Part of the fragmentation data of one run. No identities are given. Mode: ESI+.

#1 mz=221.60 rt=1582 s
73.57	15,
83.00	5,
86.02	3,
87.41	7,
161.69	3,
167.92	2,
183.92	3,
196.59	9,
196.67	33,
196.75	11,
202.00	15,
202.08	54,
202.16	14,
221.60	100

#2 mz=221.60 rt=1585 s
73.57	11,
83.01	6,
87.41	7,
106.58	3,
138.05	2,
154.35	3,
180.88	3,
196.59	11,
196.67	33,
196.75	9,
198.80	3,
202.00	14,
202.08	57,
221.61	100

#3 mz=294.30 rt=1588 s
73.56	16,
74.49	3,
83.00	6,
87.41	7,
138.03	3,
196.59	9,
196.67	34,
196.75	9,
201.23	2,
202.08	58,
202.16	14,
221.61	100,
245.46	3,
294.25	44

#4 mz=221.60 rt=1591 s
73.57	14,
83.00	5,
87.39	4,
87.41	7,
109.04	3,
122.85	3,
136.59	3,
149.61	3,
196.59	10,
196.67	33,
196.75	11,
202.00	12,
202.08	58,
221.60	100

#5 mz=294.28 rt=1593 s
73.57	17,
74.38	3,
83.00	5,
87.41	4,
111.89	3,
196.59	11,
196.67	32,
196.75	11,
202.00	14,
202.08	58,
221.60	100,
274.66	3,
294.27	49,
294.35	3

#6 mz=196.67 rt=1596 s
55.40	52,
55.41	9,
73.58	37,
73.58	37,
83.00	18,
87.39	9,
87.41	22,
87.44	9,
183.47	11,
196.60	29,
196.63	24,
196.68	100,
196.72	20,
196.76	28

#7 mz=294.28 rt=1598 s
73.58	13,
75.07	2,
83.01	7,
87.41	7,
89.70	3,
90.46	3,
97.98	2,
183.91	3,
196.60	9,
196.68	32,
196.76	9,
202.08	56,
221.60	100,
294.31	42

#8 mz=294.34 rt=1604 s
73.57	11,
83.00	6,
87.41	7,
183.91	4,
196.59	10,
196.67	33,
196.75	11,
196.83	3,
202.08	54,
202.17	11,
221.60	100,
284.25	3,
290.09	3,
294.26	33

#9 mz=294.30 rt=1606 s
73.59	10,
83.00	6,
87.41	7,
149.49	3,
183.47	3,
194.03	2,
196.60	10,
196.68	33,
196.76	10,
202.08	57,
208.11	3,
221.60	100,
294.30	27,
294.35	26

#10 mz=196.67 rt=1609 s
55.40	47,
73.58	14,
73.58	11,
73.59	45,
83.00	18,
87.41	18,
196.58	14,
196.60	28,
196.63	24,
196.66	9,
196.68	100,
196.70	10,
196.72	16,
196.76	26

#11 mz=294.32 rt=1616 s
73.58	16,
83.00	6,
87.41	7,
90.09	3,
116.11	3,
196.59	10,
196.67	34,
196.75	9,
201.99	17,
202.08	56,
202.16	14,
202.43	3,
221.61	100,
294.32	49

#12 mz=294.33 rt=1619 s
83.00	6,
87.41	6,
110.06	3,
116.95	3,
183.90	3,
196.59	9,
196.67	33,
196.75	9,
198.44	3,
202.00	12,
202.08	54,
221.61	100,
250.38	3,
294.31	44

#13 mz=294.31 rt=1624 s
83.01	6,
87.41	7,
103.89	3,
183.90	3,
192.42	3,
196.59	10,
196.67	32,
196.75	11,
202.00	14,
202.08	57,
202.17	14,
221.61	100,
294.19	3,
294.31	44

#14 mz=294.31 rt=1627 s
73.57	15,
87.41	7,
87.43	5,
183.90	5,
196.59	11,
196.62	7,
196.67	33,
196.75	11,
202.00	13,
202.08	56,
202.17	14,
221.61	100,
294.26	45,
294.30	11

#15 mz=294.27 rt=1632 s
73.57	12,
83.01	6,
87.41	7,
90.17	3,
140.02	3,
183.90	3,
196.59	10,
196.67	33,
196.75	11,
202.08	57,
202.17	14,
221.61	100,
235.77	3,
294.27	43

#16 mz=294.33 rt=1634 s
73.57	16,
83.01	6,
87.41	7,
196.60	12,
196.63	7,
196.67	32,
196.72	7,
196.75	11,
202.00	14,
202.08	55,
202.17	11,
221.60	100,
294.30	49,
294.33	7

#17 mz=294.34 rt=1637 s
73.59	14,
83.01	5,
87.41	7,
87.44	3,
181.74	3,
183.83	3,
196.59	10,
196.67	32,
196.75	11,
202.08	54,
202.16	17,
221.60	100,
284.81	3,
294.35	47

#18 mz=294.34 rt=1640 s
73.58	16,
83.01	6,
87.41	6,
196.60	10,
196.63	8,
196.68	32,
196.72	5,
196.76	11,
202.00	14,
202.08	56,
202.12	4,
202.16	14,
221.61	100,
294.32	48

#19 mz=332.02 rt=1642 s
83.00	6,
87.41	8,
196.59	11,
196.63	8,
196.67	35,
196.72	5,
196.75	11,
202.00	15,
202.08	58,
202.12	5,
202.16	14,
221.61	100,
294.33	47,
332.00	19

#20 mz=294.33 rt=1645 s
71.64	3,
73.59	17,
83.01	6,
86.99	3,
87.41	6,
90.12	3,
196.59	12,
196.67	34,
196.75	10,
202.00	12,
202.08	51,
202.17	13,
221.61	100,
294.34	46

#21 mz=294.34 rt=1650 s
73.58	14,
83.01	6,
87.41	7,
96.80	3,
101.41	3,
183.17	3,
196.60	10,
196.68	32,
196.76	10,
202.00	12,
202.08	54,
202.17	11,
221.61	100,
294.34	46

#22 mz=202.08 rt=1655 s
55.40	29,
56.00	3,
73.57	21,
83.00	13,
86.33	5,
87.41	12,
96.08	5,
128.47	4,
138.03	5,
140.77	5,
196.59	18,
196.67	56,
196.75	18,
202.09	100

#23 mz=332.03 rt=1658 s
83.00	6,
87.41	7,
87.44	3,
196.60	9,
196.68	33,
196.76	8,
202.00	15,
202.09	57,
202.17	14,
205.05	3,
221.61	100,
294.30	49,
304.30	3,
332.01	18

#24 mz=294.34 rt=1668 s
73.58	9,
73.59	12,
83.01	6,
87.41	6,
196.59	10,
196.62	9,
196.67	33,
196.72	5,
196.75	10,
202.00	12,
202.09	59,
202.17	11,
221.61	100,
294.35	42

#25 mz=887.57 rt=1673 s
294.26	6,
294.35	100,
294.44	7,
312.07	7,
332.03	36,
360.28	10,
561.53	7,
562.31	7,
563.09	13,
605.34	6,
645.34	35,
786.67	17,
809.02	6,
858.38	10

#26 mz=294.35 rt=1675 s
73.59	4,
78.67	3,
83.01	5,
87.41	7,
183.83	3,
196.59	11,
196.67	34,
196.76	10,
202.00	14,
202.09	56,
202.17	13,
221.61	100,
230.73	3,
294.29	36

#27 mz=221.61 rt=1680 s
73.58	6,
73.58	16,
83.01	6,
87.41	7,
196.60	10,
196.63	9,
196.68	34,
196.73	5,
196.76	10,
202.00	15,
202.08	57,
202.17	14,
221.60	100,
221.64	4

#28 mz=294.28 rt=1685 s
73.58	17,
83.01	6,
87.39	3,
87.41	8,
183.90	3,
196.59	12,
196.67	32,
196.75	10,
202.00	15,
202.08	55,
202.17	14,
221.62	100,
222.93	3,
294.32	49

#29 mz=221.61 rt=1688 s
73.58	15,
83.01	6,
87.41	7,
171.99	2,
174.58	3,
183.90	3,
196.59	10,
196.67	32,
196.75	11,
202.00	13,
202.08	57,
202.17	13,
221.61	100

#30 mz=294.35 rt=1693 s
73.59	17,
83.01	7,
87.41	8,
164.03	3,
176.33	2,
183.69	3,
196.68	34,
196.76	9,
197.01	3,
202.00	16,
202.09	57,
202.17	15,
221.61	100,
294.34	49

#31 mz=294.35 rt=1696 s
73.58	15,
83.01	6,
87.39	4,
87.41	6,
102.89	3,
179.70	3,
183.90	3,
196.59	11,
196.67	32,
196.75	10,
202.00	13,
202.09	56,
221.62	100,
294.33	46

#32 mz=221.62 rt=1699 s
73.59	16,
83.01	5,
87.41	6,
90.10	3,
94.53	3,
183.01	3,
196.59	11,
196.67	33,
196.75	11,
196.82	3,
202.00	16,
202.09	55,
202.17	15,
221.62	100

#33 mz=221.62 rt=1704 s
73.59	16,
83.00	5,
87.41	6,
97.00	3,
175.01	3,
183.90	3,
196.59	10,
196.67	36,
196.75	10,
202.00	13,
202.09	52,
202.17	13,
206.97	3,
221.62	100

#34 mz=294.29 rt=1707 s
73.58	17,
83.01	8,
87.39	4,
87.41	5,
183.91	3,
196.59	12,
196.67	34,
196.75	9,
202.00	13,
202.09	57,
202.17	13,
221.61	100,
257.49	3,
294.30	47

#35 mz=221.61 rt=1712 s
67.09	3,
73.57	14,
83.00	5,
87.41	7,
175.24	3,
180.62	3,
183.91	3,
196.59	9,
196.67	34,
196.75	8,
202.00	13,
202.09	58,
202.17	12,
221.61	100

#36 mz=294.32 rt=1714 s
73.57	18,
83.01	7,
87.41	7,
196.59	11,
196.62	9,
196.67	35,
196.72	7,
196.75	12,
202.00	13,
202.07	8,
202.09	58,
202.17	13,
221.61	100,
294.30	49

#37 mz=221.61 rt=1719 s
73.59	16,
73.59	5,
83.01	6,
87.39	3,
87.41	8,
196.59	10,
196.62	7,
196.67	35,
196.72	6,
196.75	9,
202.00	13,
202.08	57,
202.17	12,
221.61	100

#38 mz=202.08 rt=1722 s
55.40	31,
70.94	4,
73.59	27,
83.01	11,
87.41	12,
94.01	4,
147.71	6,
168.86	4,
183.19	5,
196.59	17,
196.67	58,
196.75	18,
196.83	6,
202.09	100

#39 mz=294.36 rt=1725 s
73.59	15,
83.01	7,
87.41	7,
87.43	5,
196.59	11,
196.62	8,
196.67	33,
196.72	6,
196.75	10,
202.00	12,
202.09	57,
202.17	12,
221.61	100,
294.36	46

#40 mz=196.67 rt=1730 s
55.40	50,
73.58	24,
73.59	42,
73.59	15,
78.53	8,
83.00	19,
87.39	13,
87.41	22,
94.68	9,
196.59	34,
196.62	28,
196.67	100,
196.72	18,
196.75	33

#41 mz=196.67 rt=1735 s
55.41	43,
73.59	34,
83.01	17,
87.41	18,
126.75	8,
130.94	10,
132.42	9,
138.02	9,
170.11	8,
177.72	9,
196.59	32,
196.67	100,
196.75	31

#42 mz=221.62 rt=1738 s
73.59	8,
73.59	9,
73.59	9,
83.00	7,
87.41	6,
196.59	9,
196.62	8,
196.67	34,
196.72	4,
196.75	11,
202.01	14,
202.09	58,
202.17	16,
221.62	100

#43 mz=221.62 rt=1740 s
57.70	3,
61.56	3,
73.59	13,
83.01	6,
87.41	7,
103.24	3,
196.59	10,
196.67	34,
196.75	12,
202.00	11,
202.09	58,
202.17	12,
215.99	3,
221.62	100

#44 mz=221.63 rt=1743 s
73.58	14,
73.58	6,
83.01	4,
87.41	7,
196.59	11,
196.62	9,
196.67	33,
196.72	6,
196.75	11,
202.01	13,
202.07	4,
202.09	57,
202.18	14,
221.62	100

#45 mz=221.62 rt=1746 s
73.57	10,
83.01	5,
87.41	8,
94.29	3,
110.46	3,
119.96	3,
133.71	3,
196.59	11,
196.67	33,
196.75	11,
202.01	15,
202.09	58,
202.17	14,
221.61	100

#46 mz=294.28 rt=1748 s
73.57	16,
83.01	5,
87.41	7,
196.59	11,
196.62	6,
196.67	32,
196.70	6,
196.72	6,
196.75	8,
202.00	12,
202.08	59,
202.17	12,
221.62	100,
294.28	49

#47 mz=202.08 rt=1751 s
55.40	28,
73.59	23,
73.60	12,
83.01	9,
87.41	12,
196.59	17,
196.62	13,
196.67	55,
196.72	8,
196.75	19,
202.00	17,
202.06	17,
202.08	100,
202.16	22

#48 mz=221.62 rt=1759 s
53.92	2,
64.06	2,
73.58	15,
83.00	6,
87.41	7,
138.03	2,
147.72	3,
150.92	3,
181.28	3,
196.59	12,
196.67	32,
196.75	11,
202.08	58,
221.62	100

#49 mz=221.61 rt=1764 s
73.59	14,
83.01	7,
87.41	7,
90.00	3,
127.64	3,
143.01	3,
183.92	3,
196.59	10,
196.67	33,
196.75	10,
202.00	12,
202.08	58,
202.16	11,
221.60	100

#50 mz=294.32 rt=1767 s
83.00	7,
87.39	4,
87.41	5,
196.59	10,
196.62	7,
196.67	30,
196.72	6,
196.75	10,
202.00	12,
202.09	56,
202.17	11,
221.61	100,
294.30	14,
294.34	42

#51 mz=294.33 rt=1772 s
73.59	15,
83.01	5,
87.41	7,
100.15	3,
181.07	3,
196.54	4,
196.59	10,
196.67	33,
196.75	10,
201.73	3,
202.08	56,
202.17	14,
221.62	100,
294.35	46

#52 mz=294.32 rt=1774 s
83.01	6,
87.41	7,
196.59	11,
196.62	8,
196.67	34,
196.72	6,
196.75	11,
202.00	14,
202.06	4,
202.09	57,
202.17	15,
221.62	100,
294.33	41,
294.35	18

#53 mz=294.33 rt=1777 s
73.59	13,
83.00	5,
87.41	5,
90.12	3,
116.88	3,
178.62	3,
196.55	3,
196.68	33,
196.76	10,
202.00	12,
202.08	58,
217.96	3,
221.62	100,
294.34	46

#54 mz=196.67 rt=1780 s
55.41	52,
59.57	10,
73.57	10,
73.58	51,
83.01	17,
85.83	8,
87.41	23,
104.11	8,
183.90	10,
196.59	29,
196.62	24,
196.67	100,
196.72	18,
196.75	30

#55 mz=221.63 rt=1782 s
71.48	3,
73.58	14,
83.01	6,
87.41	5,
110.89	3,
183.69	3,
196.59	10,
196.67	33,
196.75	9,
202.00	14,
202.08	55,
202.17	14,
208.31	3,
221.63	100

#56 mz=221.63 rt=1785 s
54.95	3,
61.84	3,
73.58	14,
83.01	6,
87.41	6,
91.71	3,
148.36	3,
183.83	4,
196.59	11,
196.67	34,
196.75	9,
202.00	15,
202.08	55,
221.64	100

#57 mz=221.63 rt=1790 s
62.24	3,
73.59	14,
83.01	5,
87.41	7,
120.44	3,
131.16	3,
183.83	3,
196.59	11,
196.67	32,
196.75	10,
201.73	3,
202.00	12,
202.09	56,
221.63	100

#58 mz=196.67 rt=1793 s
55.41	49,
73.59	48,
73.59	15,
83.01	18,
87.39	11,
87.41	17,
87.43	14,
183.69	9,
196.54	11,
196.59	30,
196.62	27,
196.67	100,
196.72	16,
196.75	33

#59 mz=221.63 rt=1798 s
60.09	2,
73.58	13,
83.01	6,
87.41	7,
87.43	4,
89.87	2,
117.99	2,
183.91	3,
196.59	11,
196.67	33,
196.75	9,
202.08	54,
202.16	14,
221.62	100

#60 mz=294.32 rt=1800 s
73.59	17,
80.78	3,
83.00	7,
87.41	7,
186.73	3,
196.59	10,
196.67	33,
196.75	10,
202.08	56,
202.16	12,
221.63	100,
231.51	3,
234.77	3,
294.34	50

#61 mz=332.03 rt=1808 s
83.00	5,
87.41	7,
87.43	4,
147.81	3,
196.59	11,
196.67	33,
196.75	10,
202.08	58,
221.58	4,
221.62	100,
221.66	4,
294.36	47,
312.07	4,
332.01	18

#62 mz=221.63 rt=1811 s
73.60	12,
83.00	6,
87.41	6,
90.42	2,
118.26	3,
172.05	3,
183.91	4,
196.59	11,
196.67	32,
196.75	10,
202.00	13,
202.08	56,
202.16	13,
221.63	100

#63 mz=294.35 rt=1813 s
73.59	13,
83.01	5,
87.41	7,
182.43	3,
183.26	3,
183.91	3,
196.59	10,
196.67	33,
196.75	9,
202.00	14,
202.08	57,
202.16	14,
221.63	100,
294.35	44

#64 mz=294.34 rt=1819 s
73.58	6,
73.58	13,
87.41	6,
196.59	11,
196.62	8,
196.67	33,
196.70	5,
196.71	8,
196.75	11,
202.00	12,
202.08	57,
202.16	14,
221.63	100,
294.34	47

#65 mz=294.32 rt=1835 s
73.58	13,
83.01	6,
87.41	8,
91.68	3,
129.28	3,
196.59	11,
196.67	33,
196.75	10,
201.99	12,
202.07	58,
221.58	3,
221.63	100,
294.32	45,
294.42	4

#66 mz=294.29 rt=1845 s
73.58	11,
87.41	6,
196.59	9,
196.62	9,
196.67	33,
196.71	7,
196.75	10,
202.00	14,
202.08	59,
202.16	15,
221.62	100,
221.64	7,
294.30	34,
294.35	11

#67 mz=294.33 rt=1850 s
83.01	6,
87.41	9,
101.93	3,
109.25	3,
196.59	10,
196.67	32,
196.75	10,
197.75	3,
201.99	13,
202.08	56,
206.47	3,
221.62	100,
259.20	3,
294.29	47

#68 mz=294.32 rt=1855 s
71.02	2,
83.00	6,
87.41	7,
108.93	2,
152.53	2,
182.97	3,
183.83	4,
196.59	8,
196.67	34,
196.75	8,
202.08	57,
221.62	100,
277.45	2,
294.32	44

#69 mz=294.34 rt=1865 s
83.01	7,
87.41	8,
196.59	9,
196.62	8,
196.67	34,
196.72	6,
196.75	11,
201.99	12,
202.08	57,
202.10	6,
202.16	13,
221.63	100,
294.30	45,
294.33	12

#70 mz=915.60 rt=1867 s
294.27	4,
294.35	53,
332.03	20,
360.47	4,
363.89	4,
562.30	5,
562.68	4,
563.07	7,
563.47	4,
645.34	100,
646.35	9,
673.37	47,
786.67	11,
858.47	6

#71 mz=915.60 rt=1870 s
294.31	20,
294.37	3,
332.03	7,
405.14	5,
563.08	2,
645.34	100,
646.34	7,
673.38	48,
674.38	4,
786.68	3,
858.40	2

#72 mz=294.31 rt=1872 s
73.58	15,
83.01	6,
87.41	5,
196.59	10,
196.62	9,
196.64	4,
196.67	33,
196.72	6,
196.75	11,
201.99	13,
202.08	59,
202.16	12,
221.63	100,
294.30	49

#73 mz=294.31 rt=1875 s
73.57	15,
83.01	5,
87.41	6,
196.59	10,
196.62	7,
196.67	33,
196.72	5,
196.75	10,
201.99	13,
202.08	56,
202.16	13,
221.63	100,
294.29	48,
294.33	4

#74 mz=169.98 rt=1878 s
55.41	19,
70.96	18,
73.58	19,
83.01	7,
87.39	4,
87.41	6,
87.43	4,
89.94	4,
104.62	3,
111.98	54,
112.12	3,
113.96	3,
127.97	6,
128.95	100

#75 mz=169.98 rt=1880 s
51.98	4,
55.41	23,
70.96	19,
73.58	15,
73.58	12,
83.01	9,
87.38	5,
87.41	10,
90.05	4,
90.09	4,
98.17	3,
111.98	55,
127.97	6,
128.95	100

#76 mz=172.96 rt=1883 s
55.41	19,
57.89	3,
73.59	18,
73.59	6,
78.18	3,
83.01	6,
87.39	3,
87.39	3,
87.41	10,
87.43	3,
90.72	3,
93.13	3,
95.87	3,
131.93	100

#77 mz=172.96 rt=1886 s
55.41	22,
57.18	3,
73.57	3,
73.58	4,
73.58	7,
73.59	12,
73.59	4,
74.46	3,
83.01	7,
87.38	4,
87.41	9,
87.43	4,
131.93	100,
140.63	3

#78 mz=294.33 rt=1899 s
73.58	12,
83.00	7,
87.41	8,
195.72	3,
196.59	10,
196.67	33,
196.75	8,
202.00	13,
202.08	58,
202.16	11,
221.62	100,
221.68	4,
253.84	4,
294.33	43

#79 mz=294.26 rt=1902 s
83.01	6,
87.41	5,
196.59	10,
196.62	9,
196.67	33,
196.72	4,
196.75	10,
201.99	14,
202.08	56,
202.16	12,
221.62	100,
221.64	6,
294.25	17,
294.28	42

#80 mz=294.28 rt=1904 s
73.58	13,
83.01	7,
87.41	5,
113.31	3,
138.03	3,
183.96	3,
196.59	10,
196.67	35,
196.75	10,
202.08	55,
202.16	12,
221.62	100,
253.84	3,
294.30	44

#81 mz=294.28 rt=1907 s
73.57	14,
83.01	5,
87.41	7,
91.48	3,
183.82	4,
196.54	3,
196.59	11,
196.67	32,
196.75	8,
201.99	13,
202.08	53,
202.16	11,
221.62	100,
294.28	49

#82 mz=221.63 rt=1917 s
73.58	12,
75.04	3,
83.01	6,
87.41	6,
90.12	3,
183.90	3,
196.59	11,
196.67	34,
196.75	11,
202.00	13,
202.08	56,
202.16	14,
212.92	3,
221.63	100

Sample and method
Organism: Actinomycetes
Study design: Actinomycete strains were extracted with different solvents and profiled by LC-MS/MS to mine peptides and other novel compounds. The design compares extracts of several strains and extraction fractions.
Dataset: T ISH SEVEN STRAIN MODELLING
MassIVE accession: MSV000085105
